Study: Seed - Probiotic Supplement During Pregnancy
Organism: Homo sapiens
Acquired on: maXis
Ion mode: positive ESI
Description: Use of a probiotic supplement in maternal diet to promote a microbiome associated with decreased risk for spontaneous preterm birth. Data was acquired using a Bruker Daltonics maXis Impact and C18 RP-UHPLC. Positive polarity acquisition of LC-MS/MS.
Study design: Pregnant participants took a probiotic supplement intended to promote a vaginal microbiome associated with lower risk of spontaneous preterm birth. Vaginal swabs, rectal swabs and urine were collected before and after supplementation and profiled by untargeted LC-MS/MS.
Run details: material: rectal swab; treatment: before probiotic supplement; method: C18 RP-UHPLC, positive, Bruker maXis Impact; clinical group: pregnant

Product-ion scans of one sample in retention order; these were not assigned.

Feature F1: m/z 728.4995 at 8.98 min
- 725.4115(2.1)
- 725.4972(87.7)
- 725.5943(1.2)
- 725.8328(100.0)
- 726.1670(84.2)
- 726.5010(43.9)
- 726.8349(16.2)
- 726.9924(1.1)
- 728.4976(34.5)

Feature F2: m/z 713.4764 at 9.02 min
- 87.0435(8.0)
- 99.0801(9.7)
- 108.0853(22.4)
- 115.0738(12.5)
- 117.0895(25.3)
- 137.1058(9.3)
- 157.1223(16.0)
- 166.1279(11.4)
- 175.1318(26.9)
- 186.1246(7.7)
- 233.1732(10.5)
- 371.2422(9.6)
- 380.2446(13.8)
- 389.2515(14.4)
- 409.2627(11.1)
- 438.2864(13.1)
- 447.2921(17.6)
- 448.2980(7.5)
- 467.3102(16.1)
- 496.3272(15.5)
- 496.8235(6.6)
- 505.3378(12.6)
- 506.3388(6.3)
- 525.3510(7.6)
- 563.3792(12.2)
- 621.4193(13.1)
- 679.4556(6.3)
- 713.4767(100.0)

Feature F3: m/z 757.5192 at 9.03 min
- 175.1293(0.5)
- 337.1004(0.8)
- 365.1322(1.3)
- 457.3178(0.7)
- 738.5083(0.7)
- 754.5673(0.7)
- 755.5694(1.1)
- 757.5197(100.0)

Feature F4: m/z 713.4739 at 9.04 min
- 81.0306(7.5)
- 87.0424(5.9)
- 108.0851(24.2)
- 115.0747(11.0)
- 117.0911(16.8)
- 137.1053(11.8)
- 157.1040(6.3)
- 157.1210(14.7)
- 166.1274(11.8)
- 175.1315(17.3)
- 186.1245(7.1)
- 313.1990(7.8)
- 389.2509(16.8)
- 409.2648(11.6)
- 409.7723(7.0)
- 438.2916(11.5)
- 447.2932(20.5)
- 467.3095(12.6)
- 487.3222(5.9)
- 496.3262(13.5)
- 503.3162(5.9)
- 505.3351(14.5)
- 525.3508(6.9)
- 554.3737(7.7)
- 563.3787(10.4)
- 621.4247(10.1)
- 679.4612(9.7)
- 713.4748(100.0)

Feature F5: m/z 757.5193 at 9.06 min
- 337.1040(0.5)
- 757.5197(100.0)

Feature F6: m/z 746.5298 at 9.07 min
- 99.0790(29.9)
- 117.0905(60.9)
- 157.1040(23.4)
- 175.1318(43.0)
- 186.1256(19.2)
- 233.1744(47.7)
- 313.1938(23.7)
- 331.2098(21.4)
- 387.2386(18.1)
- 389.2529(66.3)
- 445.2753(15.9)
- 447.2968(100.0)
- 505.3383(68.0)
- 561.3615(15.5)
- 563.3768(60.5)
- 564.3851(18.5)
- 621.4224(49.1)
- 622.4232(23.6)
- 679.4671(38.2)
- 680.4669(19.1)
- 725.5012(34.1)
- 725.8306(28.0)
- 726.1718(22.1)
- 737.5062(37.3)
- 738.5208(12.7)
- 744.1718(24.1)
- 744.5144(23.6)
- 744.8391(43.3)

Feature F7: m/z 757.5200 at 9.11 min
- 756.5122(10.9)
- 757.0136(9.0)
- 757.5199(100.0)
- 757.9023(0.7)

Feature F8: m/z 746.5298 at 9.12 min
- 99.0799(17.6)
- 115.0744(34.9)
- 117.0899(68.8)
- 157.1016(27.1)
- 175.1328(47.3)
- 186.1236(18.2)
- 233.1746(36.4)
- 313.1982(28.8)
- 331.2093(31.0)
- 371.2393(16.2)
- 389.2510(100.0)
- 445.2791(18.5)
- 447.2942(86.9)
- 448.2994(15.9)
- 503.3188(18.1)
- 505.3358(60.6)
- 506.3377(16.8)
- 563.3763(31.5)
- 621.4196(51.0)
- 679.4611(56.6)
- 725.4962(21.7)
- 725.8326(26.1)
- 726.1693(21.1)
- 737.5032(29.4)
- 738.5039(19.6)
- 744.1700(28.7)
- 744.5073(24.9)
- 744.8413(25.6)

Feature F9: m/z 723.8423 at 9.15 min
- 117.0896(18.0)
- 175.1320(18.7)
- 337.1039(50.1)
- 380.2476(18.0)
- 409.7618(21.2)
- 438.2945(31.2)
- 438.7939(32.7)
- 448.3089(22.9)
- 496.3325(18.9)
- 496.8356(17.6)
- 525.3531(17.2)
- 541.2629(14.7)
- 554.3733(31.0)
- 621.3975(19.1)
- 706.4547(21.4)
- 720.4807(46.7)
- 720.9863(83.2)
- 721.4877(100.0)
- 721.5254(88.5)
- 721.9862(23.5)

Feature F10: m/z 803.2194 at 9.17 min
- 337.0992(5.6)
- 365.1343(2.9)
- 468.3138(2.6)
- 510.3241(3.1)
- 725.4802(2.8)
- 725.8451(2.6)
- 744.5025(3.2)
- 799.5858(4.0)
- 800.5799(3.8)
- 801.5701(3.2)
- 803.2205(100.0)

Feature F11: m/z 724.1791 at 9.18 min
- 99.0793(20.5)
- 115.0745(14.1)
- 261.1337(14.7)
- 337.0987(22.9)
- 380.2477(23.8)
- 438.2966(20.5)
- 525.3478(24.5)
- 621.4223(16.7)
- 685.4314(17.8)
- 720.4892(27.6)
- 720.8443(17.8)
- 720.9876(77.4)
- 721.5219(100.0)
- 721.9919(27.1)
- 722.5212(31.0)

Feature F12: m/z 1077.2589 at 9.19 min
- 337.1072(8.5)
- 1077.2549(100.0)

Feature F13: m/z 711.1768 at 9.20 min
- 81.0301(16.6)
- 87.0420(25.8)
- 99.0801(24.6)
- 108.0847(49.9)
- 115.0742(38.4)
- 117.0894(68.7)
- 137.1063(33.6)
- 157.1212(38.4)
- 166.1279(29.1)
- 175.1327(50.1)
- 195.1471(11.5)
- 233.1736(21.8)
- 255.1558(11.7)
- 313.2007(15.5)
- 365.1336(12.7)
- 371.2365(15.3)
- 389.2545(17.8)
- 447.2894(34.8)
- 503.3235(11.7)
- 505.3365(45.4)
- 545.3679(13.9)
- 563.3778(35.2)
- 564.3815(10.4)
- 621.4208(26.2)
- 679.4625(22.4)
- 680.4595(12.5)
- 708.1719(100.0)
- 709.1695(70.7)

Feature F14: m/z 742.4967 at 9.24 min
- 115.0764(1.9)
- 116.0785(1.9)
- 190.9000(2.8)
- 337.1060(3.8)
- 338.1108(2.1)
- 387.2455(2.5)
- 389.2417(2.0)
- 447.2930(2.2)
- 563.3803(2.4)
- 719.9933(3.5)
- 720.4872(1.8)
- 725.4921(2.1)
- 725.8305(6.2)
- 726.1660(3.8)
- 726.4984(2.4)
- 739.5759(5.8)
- 740.1221(1.8)
- 740.5771(3.0)
- 742.4954(100.0)

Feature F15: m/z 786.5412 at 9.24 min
- 99.0823(0.6)
- 108.0852(0.9)
- 115.0788(0.6)
- 117.0898(2.6)
- 157.1212(1.2)
- 166.1246(1.4)
- 175.1294(1.2)
- 215.1506(0.7)
- 284.8188(0.6)
- 337.1104(0.9)
- 389.2552(0.6)
- 505.3391(0.7)
- 563.3767(1.1)
- 564.3797(1.0)
- 679.4627(1.1)
- 737.5070(0.6)
- 783.1886(1.1)
- 783.5552(1.2)
- 783.6061(1.1)
- 783.8817(1.0)
- 784.1915(0.8)
- 784.5396(0.6)
- 784.6126(0.7)
- 786.5422(100.0)

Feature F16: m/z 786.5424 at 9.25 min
- 108.0842(0.6)
- 117.0908(1.5)
- 137.1068(0.9)
- 157.1211(0.6)
- 186.1199(0.6)
- 195.1479(0.6)
- 337.1086(0.7)
- 365.1339(0.6)
- 505.3441(0.7)
- 783.5306(0.8)
- 784.2003(0.9)
- 786.5413(100.0)

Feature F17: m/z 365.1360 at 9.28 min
- 105.0332(4.1)
- 163.0753(5.1)
- 243.1019(5.5)
- 284.2937(25.9)
- 365.1359(100.0)

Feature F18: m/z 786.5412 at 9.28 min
- 108.0843(0.6)
- 447.2971(0.6)
- 563.3766(0.7)
- 786.5414(100.0)

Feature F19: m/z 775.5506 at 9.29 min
- 99.0803(17.7)
- 115.0742(29.4)
- 117.0900(83.8)
- 157.1025(32.0)
- 157.1220(20.5)
- 175.1316(64.8)
- 186.1234(33.6)
- 233.1740(40.5)
- 313.2007(23.4)
- 331.2094(21.3)
- 371.2419(15.7)
- 387.2372(15.1)
- 389.2527(80.8)
- 390.2516(21.7)
- 429.2820(15.9)
- 447.2903(100.0)
- 448.2965(27.7)
- 505.3361(76.3)
- 506.3346(15.6)
- 561.3635(18.5)
- 563.3789(66.0)
- 564.3792(20.9)
- 621.4191(73.3)
- 622.4216(14.9)
- 679.4648(43.4)
- 680.4553(14.7)
- 737.5057(42.6)
- 738.5098(21.8)

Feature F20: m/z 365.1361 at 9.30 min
- 80.9475(5.0)
- 243.0954(4.8)
- 244.1022(5.7)
- 284.2945(83.7)
- 285.2960(27.1)
- 365.1332(100.0)

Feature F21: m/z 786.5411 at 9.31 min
- 447.2941(0.7)
- 786.5413(100.0)

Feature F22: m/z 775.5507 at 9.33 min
- 99.0793(18.8)
- 115.0743(44.9)
- 117.0896(85.7)
- 157.1023(26.1)
- 157.1212(28.0)
- 175.1317(60.4)
- 186.1230(31.9)
- 233.1728(18.5)
- 313.1992(26.9)
- 331.2096(37.6)
- 371.2378(18.2)
- 389.2500(88.0)
- 390.2562(18.0)
- 445.2789(25.8)
- 447.2928(100.0)
- 448.2992(30.9)
- 503.3202(21.9)
- 505.3364(69.0)
- 506.3389(20.8)
- 561.3621(19.8)
- 563.3770(75.4)
- 564.3777(23.4)
- 621.4199(59.5)
- 677.4436(16.8)
- 679.4636(54.3)
- 680.4666(17.1)
- 737.5044(38.5)
- 738.5072(21.2)

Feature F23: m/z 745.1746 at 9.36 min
- 90.9767(3.9)
- 175.0688(5.8)
- 337.1042(10.0)
- 359.1893(4.0)
- 455.2614(5.2)
- 725.4967(18.9)
- 725.8315(16.7)
- 726.1638(11.4)
- 726.4875(3.9)
- 726.8221(4.0)
- 741.5825(9.1)
- 742.4999(6.0)
- 742.5912(17.0)
- 742.9986(4.7)
- 743.5721(7.2)
- 745.1782(100.0)

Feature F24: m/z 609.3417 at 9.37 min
- 184.8920(1.6)
- 261.1109(2.2)
- 607.3260(34.2)
- 607.4753(1.7)
- 609.3408(100.0)

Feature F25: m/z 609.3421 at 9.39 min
- 184.8891(2.6)
- 606.4058(2.2)
- 606.4594(2.6)
- 607.3260(36.7)
- 609.3420(100.0)

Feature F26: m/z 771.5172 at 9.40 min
- 99.0813(3.2)
- 115.0744(13.6)
- 117.0906(6.7)
- 157.1034(4.8)
- 255.1605(3.2)
- 313.1977(6.2)
- 331.2146(4.5)
- 337.1080(3.4)
- 387.2382(5.5)
- 389.2503(5.8)
- 390.2535(3.3)
- 445.2784(6.1)
- 447.2940(7.7)
- 503.3181(6.4)
- 505.3336(6.9)
- 563.3762(8.5)
- 564.3795(3.3)
- 619.4044(3.8)
- 621.4167(7.9)
- 679.4641(5.1)
- 735.4973(3.3)
- 737.5001(4.7)
- 748.5182(3.4)
- 768.8678(4.1)
- 769.1848(7.5)
- 769.5177(4.2)
- 769.8647(3.3)
- 771.5169(100.0)

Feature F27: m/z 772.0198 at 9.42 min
- 115.0760(2.0)
- 117.0888(4.2)
- 137.1051(2.3)
- 157.1025(2.0)
- 159.1404(1.9)
- 175.1331(5.8)
- 233.1717(2.0)
- 291.2202(2.1)
- 331.2050(2.9)
- 337.1000(3.5)
- 365.1367(3.7)
- 387.2371(2.7)
- 389.2499(7.0)
- 445.2739(3.7)
- 447.2913(4.0)
- 487.3229(2.1)
- 503.3215(3.0)
- 505.3329(4.0)
- 563.3766(2.1)
- 621.4215(6.4)
- 679.4626(2.0)
- 725.5026(3.2)
- 726.1752(2.3)
- 748.5178(2.5)
- 749.0192(2.6)
- 769.5257(5.8)
- 770.5162(5.8)
- 772.0183(100.0)

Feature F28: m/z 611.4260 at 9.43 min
- 223.0653(7.3)
- 608.3289(7.2)
- 608.4099(4.1)
- 609.3411(58.3)
- 611.4237(100.0)

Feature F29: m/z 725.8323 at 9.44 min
- 117.0908(1.1)
- 175.1330(1.8)
- 337.1104(0.7)
- 365.1444(0.6)
- 387.2331(0.5)
- 438.2924(0.9)
- 467.3146(0.5)
- 525.8501(0.6)
- 563.3828(0.6)
- 621.4199(0.5)
- 725.8323(100.0)

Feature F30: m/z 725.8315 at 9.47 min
- 87.0443(1.3)
- 115.0740(1.2)
- 117.0908(2.7)
- 137.1051(0.6)
- 175.1323(1.3)
- 186.1229(1.0)
- 233.1736(1.3)
- 337.1047(1.1)
- 380.2423(0.7)
- 389.2550(0.6)
- 467.3093(0.5)
- 563.3788(0.7)
- 621.4175(0.9)
- 679.4640(0.7)
- 685.4359(0.7)
- 723.5402(1.0)
- 725.8304(100.0)
